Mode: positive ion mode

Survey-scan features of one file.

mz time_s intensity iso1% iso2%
281.065 5 1.6e1 - -
113.968 6 1.7e1 - -
548.692 7 8.1e0 - -
135.972 8 8.1e0 - -
112.958 11 8.7e0 - -
383.869 13 1.2e1 - -
142.970 13 1.1e1 - -
116.956 14 9.1e0 - -
244.899 14 4.1e0 - -
161.981 17 1.3e1 - -
145.001 17 7.2e0 - -
101.015 17 6.1e0 - -
288.849 18 7.1e0 - -
188.988 19 1.0e1 - -
109.969 19 3.0e0 - -
117.943 20 1.1e1 - -
384.860 21 1.1e1 - -
128.036 22 7.1e0 - -
404.762 22 6.8e0 - -
391.310 22 5.2e0 - -
100.964 23 1.1e1 - -
100.017 23 8.1e0 - -
109.975 23 7.1e0 - -
252.874 23 6.1e0 - -
298.098 24 1.3e1 - -
116.958 24 1.2e1 - -
102.973 24 1.0e1 - -
171.158 24 4.1e0 - -
223.078 27 1.1e1 - -
124.966 27 8.5e0 - -
489.764 27 5.3e0 - -
179.076 28 8.1e0 - -
258.895 28 7.4e0 - -
195.921 28 7.1e0 - -
113.941 28 6.1e0 - -
299.098 28 5.1e0 - -
103.970 29 1.2e1 - -
126.977 29 1.1e1 - -
153.971 29 6.1e0 - -
297.886 30 6.1e0 - -
